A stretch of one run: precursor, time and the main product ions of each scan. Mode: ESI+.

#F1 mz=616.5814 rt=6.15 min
m/z Intensity
184.876 31.9
207.950 25.0
208.962 13.8
212.918 37.1
250.977 29.3
254.926 24.1
278.869 28.4
290.007 23.3
291.945 17.2
331.956 24.1
333.041 41.4
339.252 75.0
340.255 31.9
349.271 24.1
349.968 20.7
351.959 31.0
378.209 30.2
393.972 56.0
406.078 31.9
467.172 24.1
475.992 20.7
478.967 21.6
533.215 48.3
540.004 45.7
550.909 37.1
558.028 60.3
561.561 31.0
567.465 20.7
576.755 31.0
599.463 19.0
610.274 41.4
613.502 21.6
613.555 50.9
613.989 26.7
616.585 100.0

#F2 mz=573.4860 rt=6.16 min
m/z Intensity
140.929 64.7
162.907 78.5
190.898 52.9
219.004 100.0
235.175 56.9
252.855 33.3
282.273 49.0
313.313 62.8
321.247 35.3
341.316 49.0
348.908 37.3
353.181 58.8
403.349 60.8
432.367 45.1
442.023 52.9
454.751 35.3
465.284 35.3
500.654 56.9
512.449 62.8
513.897 33.3
522.255 72.6
530.427 70.6
553.427 51.0
561.371 41.2
570.267 33.3
570.428 78.5
571.306 43.1
571.344 68.7
571.462 90.2

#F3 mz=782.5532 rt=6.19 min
m/z Intensity
184.072 100.0
185.076 4.3
780.550 13.1

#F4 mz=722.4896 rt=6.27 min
m/z Intensity
184.075 10.3
549.750 6.8
551.326 4.9
607.389 6.1
663.455 5.5
664.447 4.8
685.434 100.0
686.441 31.8

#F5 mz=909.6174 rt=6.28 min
m/z Intensity
124.087 26.4
140.047 11.8
168.079 10.6
216.924 9.3
241.048 8.4
244.234 10.6
247.168 100.0
248.170 9.0
248.946 14.0
283.017 32.6
305.981 8.7
325.101 9.0
341.310 10.6
350.806 11.5
367.323 7.5
398.938 9.3
418.090 7.5
526.336 17.7
534.333 9.0
576.491 9.0
590.296 21.1
608.242 14.0
627.536 11.8
637.785 7.8
718.065 12.4
733.755 7.8
760.608 9.6
764.549 10.6
765.576 9.6
782.555 10.6
783.556 18.9
795.611 10.9
834.587 10.2
905.612 9.6
907.525 8.4
909.623 10.9

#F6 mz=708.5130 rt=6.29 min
m/z Intensity
158.985 7.3
165.964 7.0
184.070 5.8
216.895 4.9
274.884 5.1
299.145 6.4
340.928 4.5
378.746 6.8
380.776 5.5
384.139 10.9
386.370 5.5
400.713 7.3
439.204 7.5
440.216 6.6
495.262 37.7
496.268 8.5
513.195 5.1
538.870 5.1
551.329 36.3
552.337 16.6
595.258 4.9
607.397 29.4
608.386 19.6
645.517 5.8
649.425 4.7
663.452 100.0
664.455 67.6
665.463 6.6
665.842 6.6
678.154 4.7
683.026 4.9
695.116 5.1
705.426 4.9
705.570 11.3
706.637 4.9
708.512 83.6

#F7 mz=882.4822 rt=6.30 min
m/z Intensity
146.982 7.1
155.015 9.5
171.917 10.4
184.076 35.1
206.896 9.5
216.931 7.7
217.089 10.1
221.074 6.8
246.902 7.4
264.857 11.6
284.914 13.1
285.813 9.2
305.980 100.0
306.985 10.1
337.274 8.6
433.302 10.4
502.159 10.1
529.218 7.4
537.682 7.1
578.519 7.1
617.041 8.3
644.756 8.9
686.456 8.6
695.891 10.7
706.735 10.4
776.171 7.4
782.593 14.6
784.941 7.7
808.484 9.5
845.026 8.9
878.504 7.7
878.640 8.9
879.530 13.1
879.739 20.2
880.148 9.2
880.486 14.6

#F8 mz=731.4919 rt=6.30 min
m/z Intensity
184.073 100.0
185.069 5.1
248.995 4.3
318.777 4.8
337.272 6.4
339.276 5.0
503.266 4.3
507.376 4.8
566.105 4.1
685.435 10.7
686.443 35.6
687.219 4.3
687.446 63.5
688.441 15.7
705.475 4.2
729.564 8.2

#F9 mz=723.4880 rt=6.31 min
m/z Intensity
495.271 4.2
607.394 6.8
663.452 10.7
664.466 5.2
685.435 100.0
686.439 31.4
687.436 7.0

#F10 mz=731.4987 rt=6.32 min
m/z Intensity
184.073 100.0
449.846 4.3
587.508 4.7
643.439 5.0
685.428 7.0
686.440 40.4
687.445 78.9
688.449 16.4
728.460 5.2
728.532 6.1

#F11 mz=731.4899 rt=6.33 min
m/z Intensity
184.007 4.6
184.073 70.3
185.077 4.4
308.293 4.4
327.103 4.7
332.992 7.5
337.276 7.5
378.308 5.5
388.361 5.6
393.297 5.0
402.733 4.2
419.191 5.6
461.282 4.0
528.740 4.3
547.124 4.4
566.967 4.4
569.271 4.7
685.949 5.6
686.436 51.3
687.350 7.4
687.443 100.0
688.394 4.3
688.440 14.2
692.839 5.0
705.434 5.1
723.777 5.2
731.483 12.7

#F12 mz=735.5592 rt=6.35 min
m/z Intensity
90.975 8.8
111.114 4.5
125.003 8.6
184.074 100.0
185.083 19.7
222.156 6.0
237.092 7.7
255.113 4.9
276.237 5.2
286.978 5.4
318.851 6.0
345.165 4.5
375.938 4.5
400.753 4.9
402.761 11.6
406.211 4.9
423.325 7.3
437.044 6.0
458.767 5.2
479.339 4.9
520.237 4.9
555.718 4.3
579.499 5.2
589.471 4.7
690.475 4.7
694.443 6.9
719.492 5.8
732.615 6.7
733.277 9.4
733.555 6.9

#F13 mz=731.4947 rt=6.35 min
m/z Intensity
184.073 100.0
185.077 4.5
337.276 4.7
686.441 27.6
687.446 50.2
688.401 4.4
688.439 7.8
729.577 5.1

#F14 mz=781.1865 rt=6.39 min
m/z Intensity
125.001 5.1
146.980 12.5
184.074 100.0
185.078 4.9
207.032 4.6
223.065 7.1
281.040 5.1
282.052 6.6
341.018 6.7
355.070 7.6
356.075 13.3
357.068 17.4
358.074 6.9
361.020 6.1
362.024 4.7
371.104 15.2
372.109 17.1
373.098 17.9
374.098 10.0
430.098 11.0
445.128 13.2
446.119 10.0
447.125 8.9
505.108 11.5
577.513 8.2
578.533 9.8
597.489 11.5
599.503 18.2
600.502 7.8
621.490 5.2
721.485 7.1
723.495 27.1
724.488 9.0
777.592 5.4
779.601 6.1
781.188 95.2

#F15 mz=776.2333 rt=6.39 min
m/z Intensity
113.071 24.1
116.106 19.3
184.074 100.0
207.034 15.0
223.061 18.9
224.064 16.8
281.052 17.3
285.007 15.9
297.087 18.4
299.069 14.6
355.069 90.7
356.039 10.0
356.073 51.4
357.065 35.9
359.030 36.8
371.104 58.9
372.103 20.9
373.094 11.1
389.113 12.3
389.310 10.7
415.054 14.1
429.085 42.3
430.097 13.0
431.080 15.0
445.127 33.2
446.123 18.6
447.131 11.6
448.129 14.1
503.116 32.1
505.116 14.1
723.489 11.6
772.523 11.1
772.579 25.9
773.591 35.0
774.616 15.7
776.239 15.5

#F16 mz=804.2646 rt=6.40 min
m/z Intensity
138.102 6.7
146.984 7.8
184.074 100.0
800.154 4.5
802.567 5.4

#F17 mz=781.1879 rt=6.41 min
m/z Intensity
116.085 3.5
116.111 3.7
146.983 12.2
184.073 54.7
223.063 5.3
297.078 4.6
298.079 4.7
299.080 3.8
300.063 3.7
301.061 3.5
341.021 4.8
342.017 4.5
355.069 10.6
356.067 9.5
357.071 10.3
371.100 10.3
372.099 10.6
373.093 8.8
375.088 4.7
389.308 5.7
430.091 4.5
446.129 4.2
467.250 3.4
503.100 4.1
521.145 3.2
575.503 3.5
577.506 4.6
578.526 3.4
597.484 5.7
599.507 12.6
600.504 6.5
721.474 6.1
723.490 16.1
724.510 6.3
725.504 3.5
781.187 100.0

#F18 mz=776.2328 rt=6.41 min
m/z Intensity
149.042 12.7
184.075 95.8
223.065 22.8
268.001 7.3
268.995 18.2
281.052 26.8
285.011 13.3
298.085 8.7
299.064 25.4
303.028 10.7
310.336 7.5
324.990 7.5
341.014 8.3
342.023 10.7
355.066 64.1
356.072 35.5
357.070 32.3
359.025 24.6
360.034 20.4
371.102 100.0
372.099 15.5
373.110 21.8
374.098 10.7
415.042 10.1
429.078 26.2
429.724 7.7
430.092 12.5
445.118 39.5
446.082 7.7
446.119 8.7
447.118 25.6
503.116 7.7
521.132 7.5
599.494 12.9
721.479 8.9
772.587 35.3

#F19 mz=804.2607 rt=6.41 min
m/z Intensity
184.074 100.0
801.686 4.8

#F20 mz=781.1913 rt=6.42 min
m/z Intensity
146.981 17.9
184.025 4.6
184.073 100.0
185.075 6.1
223.063 6.5
225.063 5.6
281.055 6.5
298.084 7.7
300.060 5.6
355.066 10.9
356.068 23.4
357.068 21.5
371.112 9.7
371.834 4.6
372.104 12.2
373.094 13.0
373.136 5.5
400.744 4.6
429.087 8.6
430.093 5.5
431.100 4.6
433.086 5.8
446.135 6.5
447.123 4.7
503.111 6.0
575.505 7.0
579.523 5.3
597.481 7.1
599.509 21.7
600.504 8.4
663.441 4.7
722.471 5.9
723.503 21.4
724.500 11.9
778.588 5.0
781.185 93.5

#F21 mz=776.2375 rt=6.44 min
m/z Intensity
114.065 8.0
124.996 8.0
141.056 8.2
146.982 15.7
184.074 100.0
211.097 8.0
223.012 10.2
223.063 8.4
224.058 17.5
265.017 7.7
281.049 16.1
299.078 7.1
332.826 10.2
355.071 68.8
356.068 14.4
357.073 14.4
359.022 21.5
363.090 7.5
371.097 66.4
372.098 7.5
373.096 17.0
375.094 12.6
429.084 20.3
445.119 23.7
446.120 9.7
465.669 7.5
503.102 11.9
505.106 13.3
506.106 10.2
519.142 10.8
720.549 9.1
721.458 8.4
723.486 19.7
772.585 42.0
773.588 31.9
776.231 17.7

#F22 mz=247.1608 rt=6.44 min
m/z Intensity
124.087 100.0
125.085 10.1
219.889 4.1
235.897 4.7

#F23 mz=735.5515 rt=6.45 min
m/z Intensity
137.059 4.9
164.006 4.1
184.074 100.0
185.076 7.7
215.180 4.0
260.237 4.1
270.967 5.5
295.976 5.0
301.232 4.0
318.014 4.9
318.836 5.2
333.273 4.4
354.319 4.1
356.064 4.0
367.329 5.8
398.162 4.0
464.347 4.3
493.398 4.4
520.183 4.1
571.271 4.4
617.431 4.4
649.472 5.6
711.024 5.5
732.609 17.8
733.577 4.0

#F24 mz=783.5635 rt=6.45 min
m/z Intensity
146.982 12.4
184.073 100.0
389.301 5.1
577.521 13.1
578.523 9.4
599.505 29.7
600.510 10.6
721.474 5.1
723.494 35.6
724.501 12.8
780.543 11.8
780.614 5.8
781.184 30.6
781.551 5.8
783.570 39.7

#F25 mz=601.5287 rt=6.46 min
m/z Intensity
125.090 8.3
182.056 5.0
198.083 10.3
199.006 8.9
214.984 10.0
235.095 10.0
260.836 7.7
284.818 7.1
289.896 8.3
293.137 6.2
303.822 6.8
341.202 5.6
345.752 6.2
371.043 10.3
372.229 8.0
376.250 6.5
387.294 10.0
417.144 7.7
434.008 8.6
437.885 9.4
482.968 6.8
484.159 8.3
581.088 8.9
582.371 9.1
598.488 5.9
599.279 9.4
599.462 5.3
599.503 7.1
601.523 100.0

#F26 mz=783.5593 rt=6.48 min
m/z Intensity
124.089 7.3
146.982 11.7
184.073 100.0
467.261 6.2
577.515 11.2
597.489 4.6
599.503 21.1
600.503 7.0
723.490 26.4
724.503 10.5
780.555 10.7
781.187 8.0
783.571 59.6

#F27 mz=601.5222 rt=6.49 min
m/z Intensity
181.082 8.3
190.906 10.9
227.988 7.4
261.082 7.7
268.976 10.0
273.112 6.8
274.991 8.6
288.828 5.6
291.192 9.4
295.163 9.4
319.222 8.3
327.822 4.7
347.919 6.5
349.210 7.1
369.225 6.5
386.006 6.2
386.701 6.5
413.292 6.5
434.068 6.2
436.942 5.3
437.209 4.7
464.731 8.6
483.332 14.2
501.418 5.3
544.441 8.9
579.453 11.5
586.593 7.1
599.257 8.9
599.453 11.2
599.523 5.9
601.530 100.0

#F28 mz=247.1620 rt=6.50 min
m/z Intensity
124.086 100.0
136.978 5.9
189.114 12.9
203.033 7.5
231.893 5.4
232.884 10.1

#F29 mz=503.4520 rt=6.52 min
m/z Intensity
80.950 4.5
82.943 6.5
163.149 5.5
180.120 9.1
182.875 4.1
193.078 4.7
196.866 11.0
216.905 4.5
252.878 5.1
268.829 4.1
280.979 7.3
295.967 7.5
318.870 4.9
331.131 5.1
338.833 8.7
342.774 5.3
364.307 4.1
382.307 4.3
393.307 3.7
415.241 7.5
425.457 7.5
443.861 4.5
449.725 7.7
457.334 6.5
468.894 6.3
471.430 8.7
501.362 18.7
501.820 4.5
503.453 100.0

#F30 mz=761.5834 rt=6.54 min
m/z Intensity
184.074 100.0
185.076 6.0
761.586 23.0

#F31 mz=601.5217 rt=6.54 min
m/z Intensity
80.948 7.9
82.945 6.8
132.985 4.8
140.902 7.3
147.005 5.9
158.120 8.1
206.887 4.8
216.024 7.0
258.254 6.4
264.273 7.0
267.155 4.0
267.954 6.2
268.786 7.0
298.811 6.4
305.262 7.5
312.014 6.2
320.194 5.9
337.048 8.8
404.839 8.3
433.033 5.7
437.132 4.4
457.300 5.7
471.817 5.9
479.832 6.6
521.685 8.3
525.281 6.8
542.369 4.2
544.144 5.1
559.507 4.8
563.380 4.8
572.280 4.6
574.591 5.3
585.285 4.6
595.321 5.5
598.333 4.4
601.525 100.0

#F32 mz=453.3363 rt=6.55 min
m/z Intensity
80.946 19.0
96.014 7.7
142.940 10.7
151.017 7.7
184.951 8.0
187.036 66.6
201.024 10.4
205.016 8.9
205.044 11.0
206.051 8.0
241.074 6.4
252.204 7.4
264.994 16.3
270.870 6.4
284.813 9.8
286.841 11.4
315.166 6.8
316.027 6.8
391.165 8.6
395.269 4.9
401.140 6.4
407.237 7.4
409.121 9.8
410.975 9.8
453.339 100.0

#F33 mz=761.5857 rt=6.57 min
m/z Intensity
184.074 100.0
185.077 6.3
761.588 25.6

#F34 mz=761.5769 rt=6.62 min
m/z Intensity
184.073 100.0
185.078 4.7

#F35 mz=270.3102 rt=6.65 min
m/z Intensity
186.222 100.0
249.027 59.6
254.250 67.3

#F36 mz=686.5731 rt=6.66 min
m/z Intensity
208.910 44.9
249.149 42.9
284.820 53.1
311.885 36.7
317.209 57.2
336.937 36.7
349.195 51.0
355.072 46.9
357.119 49.0
369.287 46.9
369.357 100.0
371.089 42.9
382.292 73.5
385.354 51.0
419.178 65.3
421.156 69.4
490.759 34.7
496.826 46.9
505.964 51.0
547.430 69.4
559.518 44.9
560.066 53.1
561.804 65.3
568.007 69.4
568.201 34.7
584.975 59.2
626.057 63.3
643.977 49.0
666.328 40.8
666.473 49.0
676.956 38.8
683.433 77.6

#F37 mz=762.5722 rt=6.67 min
m/z Intensity
184.074 100.0
760.586 51.4

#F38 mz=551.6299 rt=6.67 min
m/z Intensity
80.948 9.6
138.909 5.6
190.891 5.0
196.876 11.4
198.862 7.6
216.924 7.6
223.906 6.4
248.166 9.1
267.161 11.4
276.878 8.5
286.850 9.4
298.342 9.9
311.309 10.8
354.825 7.6
432.996 10.2
477.235 5.3
487.811 8.5
489.183 8.5
490.345 8.8
511.320 7.6
513.991 6.7
529.008 7.6
548.330 7.3
548.613 6.1
548.667 5.8
549.613 7.0
551.630 100.0

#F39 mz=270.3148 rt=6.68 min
m/z Intensity
269.294 7.6
270.141 6.9
270.276 5.3
270.316 100.0

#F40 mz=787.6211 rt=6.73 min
m/z Intensity
146.981 10.8
184.073 100.0
185.078 6.2
216.919 5.3
386.986 4.9
405.183 5.3
450.975 5.3
478.719 4.9
488.975 4.3
559.548 5.3
577.517 5.3
578.542 4.3
580.835 6.4
584.653 6.5
600.508 9.5
630.986 4.0
724.506 8.5
725.513 8.6
731.498 4.5
783.578 41.2
784.581 38.0
785.574 17.4
786.007 4.2

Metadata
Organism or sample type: Homo sapiens
Acquired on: maXis
Preparation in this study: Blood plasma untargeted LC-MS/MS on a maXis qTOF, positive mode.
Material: blood plasma
Clinical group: after antibiotics
Method: LC-MS/MS positive mode maXis
Time: 005 min after dosing
Treatment: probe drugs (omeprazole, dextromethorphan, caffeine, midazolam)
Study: INN - Drug Metabolism Blood
Accession: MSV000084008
